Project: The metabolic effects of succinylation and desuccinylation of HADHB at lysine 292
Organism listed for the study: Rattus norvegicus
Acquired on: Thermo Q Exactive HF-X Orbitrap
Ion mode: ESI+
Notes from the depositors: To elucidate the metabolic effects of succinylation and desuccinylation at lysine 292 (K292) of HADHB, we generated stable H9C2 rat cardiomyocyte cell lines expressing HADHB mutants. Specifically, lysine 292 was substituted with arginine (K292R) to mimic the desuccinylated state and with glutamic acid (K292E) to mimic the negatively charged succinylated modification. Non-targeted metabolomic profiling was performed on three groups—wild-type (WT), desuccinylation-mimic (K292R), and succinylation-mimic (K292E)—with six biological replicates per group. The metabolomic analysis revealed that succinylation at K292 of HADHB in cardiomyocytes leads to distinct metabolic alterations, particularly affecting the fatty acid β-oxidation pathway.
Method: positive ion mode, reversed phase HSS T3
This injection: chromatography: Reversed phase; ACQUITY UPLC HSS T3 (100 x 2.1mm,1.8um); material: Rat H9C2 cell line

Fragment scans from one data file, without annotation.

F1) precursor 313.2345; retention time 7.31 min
313.2335/1.000
60.0451/0.021
57.0706/0.016
71.0860/0.010
301.0273/0.006
60.0815/0.005

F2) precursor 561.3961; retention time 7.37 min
561.3916/1.000
89.0600/0.011
121.0650/0.006
71.0860/0.005

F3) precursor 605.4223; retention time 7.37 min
605.4179/1.000
89.0600/0.012
71.0861/0.008

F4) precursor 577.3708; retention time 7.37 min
577.3746/1.000
94.0659/0.011
57.0705/0.010
301.0273/0.010
184.0731/0.010
217.0292/0.008
58.0659/0.007
213.9560/0.007
81.0704/0.007
95.0858/0.007

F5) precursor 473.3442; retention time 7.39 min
473.3483/1.000
473.5033/0.008
473.1827/0.007
473.4701/0.006
473.2159/0.006

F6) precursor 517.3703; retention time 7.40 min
517.3693/1.000
57.4837/0.030
57.4875/0.014

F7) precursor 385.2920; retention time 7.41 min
385.2940/1.000
385.4078/0.007
385.1724/0.006

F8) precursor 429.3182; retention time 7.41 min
429.3180/1.000
85.0291/0.023

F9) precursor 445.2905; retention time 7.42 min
445.2971/1.000
85.0291/0.158
104.1076/0.016
115.0114/0.010
301.0441/0.009

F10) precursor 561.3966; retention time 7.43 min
561.3916/1.000
89.0598/0.012
133.0860/0.006
121.0650/0.005

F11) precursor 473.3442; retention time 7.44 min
473.3484/1.000
473.5034/0.008
473.1828/0.006
473.4702/0.006

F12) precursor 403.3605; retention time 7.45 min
85.0290/1.000
403.3613/0.122
147.1207/0.027
341.2659/0.026
57.0704/0.018
86.0318/0.014
71.0859/0.013
239.2389/0.012
57.0339/0.012

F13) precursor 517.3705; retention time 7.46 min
517.3693/1.000
57.4837/0.030
57.4875/0.016

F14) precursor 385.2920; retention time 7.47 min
385.2940/1.000
385.4078/0.007
385.1724/0.007

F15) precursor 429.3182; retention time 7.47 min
429.3180/1.000
85.0292/0.041

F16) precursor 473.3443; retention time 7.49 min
473.3484/1.000
473.1828/0.008
473.5034/0.007
473.4702/0.006

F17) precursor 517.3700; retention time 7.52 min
517.3693/1.000
89.0599/0.012
121.0651/0.008
57.0705/0.007
71.0860/0.007

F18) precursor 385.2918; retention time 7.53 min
385.2940/1.000
96.3189/0.011

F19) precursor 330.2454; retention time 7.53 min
226.2543/1.000
69.0704/0.699
330.2445/0.692
95.0859/0.574
87.0265/0.533
83.0859/0.522
81.0705/0.482
284.2419/0.473
55.0549/0.354
76.0220/0.353

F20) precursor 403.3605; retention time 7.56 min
85.0290/1.000
403.3607/0.125
341.2650/0.026
147.1205/0.026
86.0326/0.019
57.0705/0.017
71.0860/0.015
57.0344/0.012
239.2387/0.012
95.0857/0.011

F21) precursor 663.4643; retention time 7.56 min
663.4625/1.000
184.0731/0.010
165.8580/0.009
71.0866/0.006

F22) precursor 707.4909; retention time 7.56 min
707.4955/1.000
184.0737/0.014
176.8631/0.009
57.0705/0.008
71.0860/0.008
176.8833/0.005

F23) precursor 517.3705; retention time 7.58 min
517.3693/1.000
89.0599/0.011
121.0650/0.006
71.0860/0.005

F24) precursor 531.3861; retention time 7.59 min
531.3796/1.000
59.0408/0.029
59.0447/0.018
132.8391/0.009
132.8523/0.008

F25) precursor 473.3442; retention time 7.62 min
473.3484/1.000
473.5034/0.008
473.1828/0.007
473.2159/0.005

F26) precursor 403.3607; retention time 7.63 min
85.0290/1.000
403.3613/0.118
341.2662/0.028
147.1208/0.025
57.0704/0.018
86.0319/0.018
71.0860/0.016
57.0339/0.013
95.0858/0.012
239.2387/0.012

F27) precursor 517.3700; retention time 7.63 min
517.3693/1.000
89.0600/0.006
121.0650/0.006

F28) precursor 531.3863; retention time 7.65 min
531.3928/1.000
59.0408/0.032
119.0861/0.025
59.0447/0.015
132.8408/0.010
132.8523/0.006

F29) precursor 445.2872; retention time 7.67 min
85.0290/1.000
341.2656/0.077
57.0705/0.024
239.2346/0.021
111.0794/0.021
95.0858/0.017
71.0860/0.013
111.0894/0.013
403.3612/0.012
83.0858/0.012

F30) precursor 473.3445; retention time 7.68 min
473.3484/1.000
473.5034/0.007
473.1827/0.007
473.4702/0.006

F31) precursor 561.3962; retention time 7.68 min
561.3916/1.000
256.2631/0.011
257.2669/0.006
57.0705/0.006
71.0860/0.005

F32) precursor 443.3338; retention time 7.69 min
443.3363/1.000
110.8284/0.011

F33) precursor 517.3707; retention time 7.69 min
517.3693/1.000
57.4837/0.028
57.4875/0.016

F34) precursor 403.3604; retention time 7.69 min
85.0290/1.000
403.3608/0.126
341.2657/0.030
147.1205/0.028
57.0704/0.020
86.0318/0.018
71.0860/0.017
57.0339/0.011
239.2353/0.010
95.0857/0.010

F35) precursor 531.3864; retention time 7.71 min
531.3796/1.000
59.0408/0.030
59.0447/0.016
119.0863/0.012
132.8408/0.010
132.8523/0.007

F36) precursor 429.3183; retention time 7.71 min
429.3181/1.000
85.0292/0.029

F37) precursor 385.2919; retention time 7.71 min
385.2940/1.000
385.4078/0.007
385.1724/0.005

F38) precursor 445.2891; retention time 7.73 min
85.0290/1.000
341.2647/0.074
57.0703/0.022
95.0858/0.018
239.2386/0.016
71.0860/0.016
111.0794/0.014
81.0704/0.014
83.0858/0.013
109.1016/0.013

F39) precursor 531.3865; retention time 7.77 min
531.3927/1.000
59.0408/0.030
59.0447/0.017
119.0865/0.010
132.8391/0.009
132.8523/0.007

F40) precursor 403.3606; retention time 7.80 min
85.0291/1.000
403.3618/0.121
341.2671/0.030
147.1210/0.027
57.0705/0.019
86.0319/0.016
71.0861/0.015
95.0859/0.013
239.2361/0.011
57.0339/0.011

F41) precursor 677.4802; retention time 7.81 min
677.4766/1.000
184.0732/0.010

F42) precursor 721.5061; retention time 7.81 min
721.4983/1.000
71.0860/0.007
301.0441/0.006
57.0705/0.005

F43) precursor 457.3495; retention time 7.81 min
457.3485/1.000
261.1324/0.013
89.0599/0.013
57.0706/0.013
71.0863/0.012
345.1610/0.011
401.2211/0.011
289.0980/0.009
85.1015/0.008

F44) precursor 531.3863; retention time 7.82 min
531.3928/1.000
59.0408/0.031
59.0447/0.015
132.8408/0.010
132.8523/0.006
119.0848/0.006

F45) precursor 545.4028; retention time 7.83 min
545.4056/1.000
184.0733/0.017
71.0861/0.017
57.0705/0.016
104.1079/0.016
89.0601/0.014
146.9810/0.009
85.1015/0.009
86.0970/0.009
121.0650/0.008

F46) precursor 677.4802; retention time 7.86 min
677.4766/1.000
184.0725/0.010

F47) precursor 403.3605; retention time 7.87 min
85.0290/1.000
403.3606/0.122
147.1205/0.029
341.2656/0.028
57.0704/0.020
71.0859/0.016
86.0326/0.016
95.0857/0.012
57.0344/0.012
239.2385/0.011

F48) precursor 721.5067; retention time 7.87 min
721.4984/1.000
184.0731/0.013
71.0860/0.007
377.2153/0.006
104.1076/0.005

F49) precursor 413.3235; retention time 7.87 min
413.3256/1.000
149.0743/0.012
84.0809/0.009
71.0860/0.007
67.0549/0.006
57.0705/0.006
95.0858/0.006
81.0704/0.006
156.1376/0.005

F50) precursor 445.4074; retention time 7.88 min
85.0290/1.000
341.2658/0.073
445.4080/0.054
91.0578/0.025
239.2377/0.021
73.0474/0.020
86.0326/0.018
95.0857/0.016
57.0704/0.015
71.0859/0.014

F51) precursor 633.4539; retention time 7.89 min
633.4608/1.000
633.2045/0.008
633.7008/0.008
633.2557/0.005

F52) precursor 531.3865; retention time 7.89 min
531.3927/1.000
59.0408/0.030
59.0447/0.015
132.8408/0.009
132.8523/0.007

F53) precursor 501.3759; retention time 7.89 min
501.3774/1.000
500.3645/0.011
501.1967/0.007
501.5462/0.006

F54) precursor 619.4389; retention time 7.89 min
619.4412/1.000
184.0727/0.017
154.8512/0.009
154.8677/0.007
57.0705/0.005
71.0860/0.005
95.0858/0.005

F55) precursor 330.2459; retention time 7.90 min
226.2542/1.000
69.0704/0.625
330.2443/0.614
81.0705/0.521
95.0858/0.516
284.2419/0.513
87.0265/0.508
83.0859/0.484
76.0220/0.351
55.0548/0.343

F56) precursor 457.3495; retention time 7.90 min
457.3485/1.000
261.1323/0.008
401.2217/0.006
71.0860/0.005
57.0705/0.005

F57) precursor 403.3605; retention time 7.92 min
85.0291/1.000
403.3616/0.118
341.2666/0.030
147.1209/0.027
57.0705/0.019
86.0319/0.018
95.0859/0.015
71.0859/0.015
57.0343/0.012
239.2349/0.011

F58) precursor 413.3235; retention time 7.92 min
413.3256/1.000
69.0704/0.008
84.0811/0.008
95.0858/0.006
71.0860/0.005

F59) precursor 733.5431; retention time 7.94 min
733.5464/1.000
184.0731/0.856
86.0972/0.186
124.9993/0.100
185.0776/0.050
60.0816/0.042
71.0861/0.023
89.0601/0.023
59.0496/0.021
57.0705/0.019

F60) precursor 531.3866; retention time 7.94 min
531.3796/1.000
59.0408/0.031
59.0447/0.016
132.8391/0.009
132.8523/0.007
74.0968/0.005

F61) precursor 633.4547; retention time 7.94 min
633.4609/1.000
242.2824/0.016
184.0729/0.016
57.0706/0.011
71.0860/0.009
89.0598/0.007
86.0970/0.007
85.1015/0.006

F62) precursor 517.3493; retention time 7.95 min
517.3566/1.000
57.0705/0.017
104.1076/0.015
81.0704/0.015
95.0858/0.014
86.0970/0.011
85.1015/0.010
89.0598/0.009
301.0329/0.008
69.0704/0.008

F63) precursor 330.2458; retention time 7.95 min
226.2543/1.000
330.2444/0.738
69.0704/0.591
95.0859/0.557
87.0265/0.530
81.0705/0.504
284.2421/0.489
83.0859/0.485
76.0221/0.346
55.0549/0.344

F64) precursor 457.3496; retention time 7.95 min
457.3485/1.000
50.8150/0.026
50.8181/0.016

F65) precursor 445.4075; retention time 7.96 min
85.0290/1.000
341.2672/0.078
445.4079/0.049
91.0580/0.037
73.0475/0.035
57.0704/0.020
359.0273/0.020
239.2360/0.019
95.0858/0.017
167.0546/0.016

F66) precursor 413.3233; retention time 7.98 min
413.3255/1.000
413.4519/0.007
413.1903/0.006

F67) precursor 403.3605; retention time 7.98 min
85.0290/1.000
403.3609/0.117
147.1207/0.032
341.2656/0.025
86.0318/0.020
57.0704/0.018
71.0858/0.015
239.2387/0.013
57.0339/0.013
95.0858/0.011

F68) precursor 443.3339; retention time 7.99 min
443.3363/1.000
110.8284/0.010

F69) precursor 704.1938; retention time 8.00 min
73.0475/1.000
184.0730/0.845
91.0578/0.680
285.0100/0.653
355.0706/0.648
299.0630/0.548
225.0423/0.544
359.0254/0.335
223.0624/0.289
86.0970/0.175

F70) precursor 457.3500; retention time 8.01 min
457.3485/1.000
57.0706/0.008
401.2254/0.007
89.0597/0.006
71.0860/0.006

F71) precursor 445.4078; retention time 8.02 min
85.0290/1.000
341.2716/0.082
91.0579/0.064
73.0475/0.064
445.4079/0.050
359.0252/0.032
167.0544/0.028
149.0452/0.022
239.2381/0.020
57.0706/0.019

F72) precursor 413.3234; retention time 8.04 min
413.3255/1.000
413.4520/0.008

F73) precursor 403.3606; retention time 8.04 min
85.0290/1.000
403.3609/0.127
147.1205/0.027
341.2653/0.026
57.0705/0.016
71.0859/0.015
86.0319/0.014
57.0344/0.012
95.0857/0.012
239.2381/0.011

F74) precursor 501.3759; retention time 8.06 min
501.3775/1.000
500.3558/0.015
501.5462/0.006
501.1967/0.006

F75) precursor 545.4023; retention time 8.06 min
545.4056/1.000
104.1076/0.005

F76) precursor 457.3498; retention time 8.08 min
457.3485/1.000
57.0705/0.016
89.0606/0.015
71.0859/0.014
345.1630/0.009
85.1015/0.009
401.2217/0.007
301.0441/0.007
121.0650/0.006
81.0704/0.006

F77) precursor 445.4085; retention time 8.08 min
85.0290/1.000
91.0579/0.118
73.0475/0.111
341.2714/0.078
359.0323/0.054
167.0565/0.049
149.0456/0.039
225.0423/0.030
114.0731/0.028
324.9851/0.019

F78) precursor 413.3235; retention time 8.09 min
413.3255/1.000
413.4520/0.007
413.1904/0.007

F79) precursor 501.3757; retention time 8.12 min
501.3775/1.000
501.1967/0.007
501.5462/0.005
500.3666/0.005

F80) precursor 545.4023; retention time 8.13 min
545.4056/1.000
74.0968/0.007

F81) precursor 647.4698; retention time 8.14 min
647.4670/1.000
71.9383/0.030
71.9436/0.017
161.8593/0.009
161.8770/0.007

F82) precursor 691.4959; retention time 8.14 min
691.4902/1.000
172.8644/0.010
172.8839/0.006
301.0441/0.005
405.2462/0.005

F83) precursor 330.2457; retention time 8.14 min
226.2545/1.000
330.2444/0.642
69.0704/0.606
95.0859/0.545
87.0265/0.538
284.2423/0.529
83.0860/0.479
81.0705/0.475
76.0221/0.366
55.0548/0.342

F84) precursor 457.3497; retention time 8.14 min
457.3485/1.000
401.2230/0.012
57.0706/0.012
345.1630/0.011
89.0598/0.010
289.0982/0.008
85.0290/0.007
71.0860/0.007
261.1284/0.006

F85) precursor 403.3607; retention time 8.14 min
85.0291/1.000
403.3615/0.119
147.1209/0.027
341.2663/0.026
57.0705/0.020
86.0318/0.018
71.0859/0.014
95.0857/0.013
239.2390/0.012
57.0344/0.012

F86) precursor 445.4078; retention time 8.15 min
85.0290/1.000
341.2648/0.076
91.0579/0.058
73.0475/0.057
359.0260/0.028
167.0544/0.027
149.0456/0.022
239.2386/0.019
95.0858/0.019
86.0318/0.019

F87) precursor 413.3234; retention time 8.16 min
413.3256/1.000
57.0705/0.005

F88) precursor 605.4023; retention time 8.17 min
427.2636/1.000
184.0731/0.854
151.1040/0.551
58.0659/0.502
57.0705/0.437
151.1200/0.364

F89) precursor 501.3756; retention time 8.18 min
501.3775/1.000
389.2209/0.006

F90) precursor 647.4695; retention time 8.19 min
647.4669/1.000
71.9384/0.031
71.9436/0.017
161.8593/0.008
161.8770/0.005

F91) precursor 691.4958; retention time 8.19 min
691.4902/1.000
172.8644/0.010
184.0731/0.007
301.0497/0.005

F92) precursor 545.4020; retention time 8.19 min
545.4056/1.000
545.5972/0.007
545.2007/0.007
545.5562/0.006

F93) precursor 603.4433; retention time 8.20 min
603.4398/1.000
67.0472/0.029
67.0514/0.017
150.8531/0.008
150.8690/0.007

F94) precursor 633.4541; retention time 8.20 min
633.4609/1.000
133.1006/0.012
184.0731/0.010
71.0860/0.009
301.0329/0.006
57.0705/0.005
89.0607/0.005

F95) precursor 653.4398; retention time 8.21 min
119.0861/1.000
120.0885/0.041
91.0550/0.041
133.0646/0.019
117.0698/0.013

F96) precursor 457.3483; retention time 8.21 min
457.3486/1.000
401.2220/0.615
345.1629/0.469
289.0984/0.308
57.0703/0.090
402.2243/0.085
346.1632/0.053
290.1038/0.021
71.0860/0.008
69.0704/0.007

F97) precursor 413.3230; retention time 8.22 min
413.3255/1.000
103.3263/0.010

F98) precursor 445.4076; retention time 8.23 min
85.0291/1.000
389.2213/0.115
341.2660/0.077
333.1626/0.074
277.1001/0.071
57.0704/0.047
363.3067/0.041
91.0581/0.041
73.0475/0.040
298.2762/0.040

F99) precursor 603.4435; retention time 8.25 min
603.4397/1.000
67.0472/0.029
67.0514/0.016
150.8531/0.009
150.8690/0.007

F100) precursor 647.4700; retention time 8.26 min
647.4669/1.000
71.9384/0.030
71.9436/0.017
184.0729/0.009
161.8593/0.008
161.8770/0.006
